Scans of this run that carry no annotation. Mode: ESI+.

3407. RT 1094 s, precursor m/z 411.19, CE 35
"m/z","height"
"125.06","96"
"127.00","76"
"145.15","448"
"163.10","604"
"187.27","72"
"188.50","46"
"231.23","31"
"248.61","33"
"249.26","117"
"331.08","140"
"349.15","75"
"351.15","43"
"352.26","37"
"356.83","44"
"366.22","31"
"374.20","49"
"375.03","339"
"392.43","158"
"393.10","999"
"394.18","72"
"397.00","35"
"401.93","176"

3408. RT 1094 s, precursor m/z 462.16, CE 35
"m/z","height"
"147.10","422"
"148.08","430"
"149.04","184"
"279.05","33"
"282.74","278"
"283.74","378"
"284.79","382"
"297.01","33"
"428.14","42"
"445.33","121"
"446.24","999"
"454.94","110"

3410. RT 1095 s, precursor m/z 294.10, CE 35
"m/z","height"
"119.01","45"
"190.03","182"
"191.07","76"
"204.92","999"
"205.97","79"
"208.15","53"
"248.14","150"
"249.09","73"
"275.19","33"
"276.33","144"
"277.00","750"
"277.95","281"

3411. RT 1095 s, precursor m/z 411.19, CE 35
"m/z","height"
"125.13","74"
"127.19","66"
"145.07","422"
"163.05","512"
"187.47","67"
"188.62","39"
"231.16","51"
"246.05","36"
"249.17","137"
"331.19","148"
"346.73","37"
"348.94","80"
"350.26","39"
"351.30","38"
"352.39","30"
"357.20","89"
"366.12","38"
"367.18","33"
"374.96","375"
"392.95","999"
"394.15","112"
"396.85","37"
"401.63","87"
"402.26","120"
"402.89","33"

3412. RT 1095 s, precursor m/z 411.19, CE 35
"m/z","height"
"125.11","86"
"127.07","59"
"145.07","390"
"146.10","47"
"163.10","511"
"164.16","80"
"248.96","43"
"250.12","63"
"331.10","34"
"332.12","123"
"348.54","52"
"350.24","53"
"353.28","79"
"358.12","39"
"366.64","38"
"367.30","31"
"368.27","38"
"376.00","398"
"393.41","219"
"394.08","999"
"395.12","54"
"397.48","31"
"402.63","145"
"403.31","174"

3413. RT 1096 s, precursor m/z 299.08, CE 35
"m/z","height"
"163.04","534"
"164.08","999"
"254.19","44"
"256.23","37"
"281.40","31"
"282.19","155"
"283.25","37"
"291.02","47"

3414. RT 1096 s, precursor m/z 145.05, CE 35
"m/z","height"
"118.17","45"
"119.01","999"
"129.02","174"
"130.12","122"

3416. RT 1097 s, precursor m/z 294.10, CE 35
"m/z","height"
"119.03","46"
"190.00","178"
"191.05","75"
"204.95","999"
"206.06","62"
"208.10","58"
"223.55","52"
"248.04","157"
"249.16","71"
"275.22","38"
"276.46","202"
"277.07","636"
"277.93","280"

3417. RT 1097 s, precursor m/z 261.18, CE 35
"m/z","height"
"102.07","806"
"103.06","513"
"244.18","999"

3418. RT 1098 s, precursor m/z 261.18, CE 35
"m/z","height"
"102.09","999"
"132.09","42"
"243.19","894"

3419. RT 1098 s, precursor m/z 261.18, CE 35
"m/z","height"
"102.05","669"
"103.09","559"
"104.08","199"
"133.08","31"
"245.16","999"

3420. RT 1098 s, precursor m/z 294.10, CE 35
"m/z","height"
"136.10","30"
"150.14","135"
"191.10","225"
"204.88","754"
"206.02","262"
"209.15","83"
"223.59","301"
"248.15","76"
"249.11","179"
"250.19","65"
"250.95","63"
"259.01","40"
"261.66","150"
"276.47","64"
"277.37","337"
"277.99","999"

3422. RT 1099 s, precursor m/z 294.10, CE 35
"m/z","height"
"118.96","40"
"150.20","62"
"190.06","199"
"191.13","83"
"204.91","999"
"206.01","69"
"208.06","66"
"223.70","125"
"248.19","134"
"249.13","62"
"258.88","39"
"261.67","57"
"275.07","31"
"276.45","298"
"277.05","608"
"277.93","264"

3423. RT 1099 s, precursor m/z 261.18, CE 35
"m/z","height"
"102.10","800"
"103.07","466"
"244.17","999"

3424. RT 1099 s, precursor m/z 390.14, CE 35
"m/z","height"
"128.18","64"
"130.06","183"
"146.06","395"
"149.07","113"
"157.19","76"
"158.08","999"
"173.05","349"
"174.16","165"
"175.13","214"
"200.98","143"
"202.16","531"
"219.11","465"
"237.18","90"
"261.29","72"
"262.16","175"
"263.22","138"
"271.12","120"
"279.02","64"
"289.09","62"
"305.25","62"
"315.14","61"
"333.20","75"
"348.36","60"
"373.44","81"
"374.26","350"
"375.17","68"
"382.55","85"
"383.38","74"

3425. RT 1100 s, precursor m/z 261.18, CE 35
"m/z","height"
"102.07","999"
"132.22","67"
"217.18","36"
"243.18","885"
"251.99","40"

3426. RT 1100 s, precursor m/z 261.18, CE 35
"m/z","height"
"102.09","593"
"103.13","486"
"104.14","187"
"217.25","32"
"219.31","34"
"240.80","31"
"245.15","999"

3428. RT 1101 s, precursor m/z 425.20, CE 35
"m/z","height"
"150.06","32"
"295.15","999"
"296.14","246"

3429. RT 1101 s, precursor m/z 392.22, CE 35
"m/z","height"
"128.14","58"
"130.14","200"
"146.06","381"
"149.11","110"
"157.21","63"
"158.12","999"
"173.09","307"
"174.10","191"
"175.14","199"
"191.15","46"
"201.03","168"
"202.04","434"
"219.08","415"
"237.23","65"
"261.11","65"
"262.12","122"
"263.19","136"
"271.24","94"
"287.11","51"
"305.09","63"
"315.19","49"
"333.12","63"
"348.11","42"
"373.55","77"
"374.19","250"
"375.26","61"
"382.53","104"
"383.49","106"

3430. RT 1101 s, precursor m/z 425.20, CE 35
"m/z","height"
"295.14","657"
"296.12","999"
"410.23","35"

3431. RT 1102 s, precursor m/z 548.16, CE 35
"m/z","height"
"265.11","40"
"266.10","34"
"282.79","74"
"283.90","40"
"377.30","86"
"378.06","339"
"395.28","302"
"396.10","752"
"459.97","63"
"477.84","49"
"495.34","69"
"496.02","239"
"505.30","35"
"513.19","189"
"514.00","999"
"530.45","72"
"531.53","371"
"539.63","81"
"540.46","43"

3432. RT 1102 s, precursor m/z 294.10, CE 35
"m/z","height"
"119.03","32"
"189.99","218"
"204.95","912"
"208.13","77"
"248.08","191"
"249.09","66"
"258.55","86"
"276.18","354"
"277.07","999"
"285.01","131"
"285.77","37"

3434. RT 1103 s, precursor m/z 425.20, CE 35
"m/z","height"
"150.10","34"
"295.13","999"
"296.16","255"

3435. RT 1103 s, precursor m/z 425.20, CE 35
"m/z","height"
"150.09","32"
"295.13","718"
"296.11","999"
"418.50","31"

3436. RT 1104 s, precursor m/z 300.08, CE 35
"m/z","height"
"123.13","43"
"163.06","558"
"164.09","999"
"167.07","31"
"168.13","104"
"169.09","162"
"170.12","184"
"171.11","127"
"250.29","100"
"254.18","39"
"281.13","44"
"282.12","268"
"283.19","53"

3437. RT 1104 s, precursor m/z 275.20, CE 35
"m/z","height"
"86.10","34"
"100.06","999"
"170.16","150"
"229.25","218"
"231.16","154"

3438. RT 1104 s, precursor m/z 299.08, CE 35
"m/z","height"
"121.17","55"
"122.07","67"
"123.07","58"
"163.06","999"
"166.18","63"
"167.11","182"
"168.10","352"
"169.15","401"
"170.19","135"
"281.15","164"
"282.20","57"

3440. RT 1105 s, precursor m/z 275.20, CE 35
"m/z","height"
"84.99","38"
"86.14","41"
"100.03","999"
"101.03","187"
"170.07","137"
"171.14","64"
"229.17","152"
"230.22","72"
"231.20","111"
"232.19","60"

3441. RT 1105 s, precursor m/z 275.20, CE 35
"m/z","height"
"85.01","47"
"86.08","49"
"99.99","999"
"101.08","647"
"170.10","99"
"171.06","127"
"229.31","41"
"230.18","289"
"231.14","43"
"232.26","178"

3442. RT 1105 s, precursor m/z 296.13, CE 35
"m/z","height"
"120.08","167"
"121.07","182"
"150.09","33"
"166.08","786"
"167.07","999"
"278.11","67"
"279.10","148"

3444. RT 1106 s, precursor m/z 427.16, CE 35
"m/z","height"
"295.08","999"
"409.14","33"

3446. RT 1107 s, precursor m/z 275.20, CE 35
"m/z","height"
"85.03","36"
"86.15","45"
"100.03","999"
"101.05","158"
"170.08","144"
"171.14","47"
"229.27","150"
"230.25","88"
"231.21","107"
"232.23","73"

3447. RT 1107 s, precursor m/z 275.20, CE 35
"m/z","height"
"85.07","42"
"86.18","49"
"100.04","999"
"101.06","599"
"102.03","32"
"170.11","83"
"171.19","158"
"229.19","36"
"230.20","290"
"231.30","38"
"232.18","192"

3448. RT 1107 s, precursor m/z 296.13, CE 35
"m/z","height"
"120.04","204"
"121.07","191"
"166.10","812"
"167.05","999"
"278.09","43"
"279.23","128"

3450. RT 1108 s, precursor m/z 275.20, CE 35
"m/z","height"
"85.09","36"
"86.03","35"
"87.18","50"
"100.05","955"
"101.06","999"
"102.06","324"
"171.06","176"
"172.20","223"
"230.08","78"
"231.15","368"
"232.44","147"
"233.32","227"
"259.27","56"

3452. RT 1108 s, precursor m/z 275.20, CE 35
"m/z","height"
"85.04","38"
"86.09","42"
"100.05","999"
"101.02","175"
"170.10","147"
"171.11","54"
"229.21","162"
"230.24","117"
"231.21","115"
"232.19","55"

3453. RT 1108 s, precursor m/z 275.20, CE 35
"m/z","height"
"84.94","32"
"86.08","42"
"100.01","999"
"101.03","592"
"102.10","33"
"170.06","76"
"171.07","145"
"229.27","47"
"230.23","240"
"231.35","60"
"232.29","189"

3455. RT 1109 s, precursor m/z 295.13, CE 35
"m/z","height"
"120.00","199"
"166.08","999"
"278.13","64"

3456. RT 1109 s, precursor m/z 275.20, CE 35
"m/z","height"
"85.07","51"
"86.02","44"
"87.12","36"
"100.08","963"
"101.08","999"
"102.09","247"
"170.33","40"
"171.11","144"
"172.14","179"
"230.35","94"
"231.20","352"
"232.19","92"
"233.21","225"
"259.01","35"

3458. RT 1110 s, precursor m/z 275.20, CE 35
"m/z","height"
"85.13","37"
"86.11","35"
"100.05","999"
"101.08","181"
"170.13","140"
"171.11","41"
"229.21","145"
"230.21","89"
"231.22","101"
"232.26","59"

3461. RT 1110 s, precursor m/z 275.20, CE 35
"m/z","height"
"85.04","31"
"86.12","50"
"100.04","999"
"101.04","687"
"102.11","34"
"170.15","93"
"171.20","144"
"229.25","32"
"230.19","304"
"231.21","38"
"232.28","211"

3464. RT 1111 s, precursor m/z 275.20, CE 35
"m/z","height"
"85.08","32"
"100.07","999"
"101.08","179"
"170.16","141"
"171.10","53"
"229.26","154"
"230.22","102"
"231.21","107"
"232.30","60"

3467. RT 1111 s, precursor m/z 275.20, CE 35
"m/z","height"
"85.10","47"
"86.05","39"
"100.06","999"
"101.08","620"
"170.11","93"
"171.07","187"
"229.20","36"
"230.26","301"
"231.28","39"
"232.16","187"

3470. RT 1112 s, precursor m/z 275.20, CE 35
"m/z","height"
"84.90","46"
"86.04","36"
"100.02","999"
"101.02","180"
"170.09","134"
"171.16","50"
"229.20","142"
"230.22","89"
"231.23","113"
"232.27","71"

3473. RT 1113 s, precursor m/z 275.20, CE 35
"m/z","height"
"86.06","48"
"100.05","999"
"101.08","582"
"170.19","77"
"171.11","141"
"230.20","298"
"231.28","32"
"232.21","186"

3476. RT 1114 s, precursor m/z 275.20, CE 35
"m/z","height"
"84.91","46"
"86.06","46"
"100.04","999"
"101.05","181"
"102.05","31"
"170.15","152"
"171.23","55"
"229.20","163"
"230.21","99"
"231.26","94"
"232.26","51"

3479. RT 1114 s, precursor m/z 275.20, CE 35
"m/z","height"
"85.10","31"
"86.10","51"
"100.04","999"
"101.14","566"
"102.08","32"
"170.12","93"
"171.16","148"
"230.17","302"
"231.23","46"
"232.26","164"

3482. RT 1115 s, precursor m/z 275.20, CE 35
"m/z","height"
"85.00","32"
"86.16","52"
"100.08","999"
"101.11","160"
"102.11","33"
"170.09","113"
"171.18","45"
"229.25","166"
"230.22","72"
"231.22","84"
"232.29","59"

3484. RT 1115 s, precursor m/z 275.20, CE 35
"m/z","height"
"86.10","55"
"100.01","999"
"101.05","625"
"170.09","72"
"171.15","185"
"229.48","34"
"230.27","289"
"231.42","37"
"232.16","214"

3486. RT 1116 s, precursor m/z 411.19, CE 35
"m/z","height"
"125.03","51"
"127.13","50"
"145.06","762"
"163.01","264"
"231.07","36"
"331.13","125"
"349.17","39"
"357.11","56"
"374.94","347"
"392.44","192"
"393.05","999"
"401.97","30"

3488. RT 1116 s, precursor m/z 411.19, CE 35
"m/z","height"
"125.16","84"
"127.17","58"
"145.12","957"
"163.11","309"
"230.98","33"
"249.20","36"
"331.12","142"
"349.24","38"
"357.03","60"
"374.88","440"
"392.41","209"
"393.05","999"
"394.00","60"

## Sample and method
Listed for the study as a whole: Physcomitrium patens, blank sample
Mass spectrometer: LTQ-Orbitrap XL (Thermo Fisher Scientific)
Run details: strain: Gransden; organism: Physcomitrium patens; tissue: gametophore; treatment: 14C treatment
Title: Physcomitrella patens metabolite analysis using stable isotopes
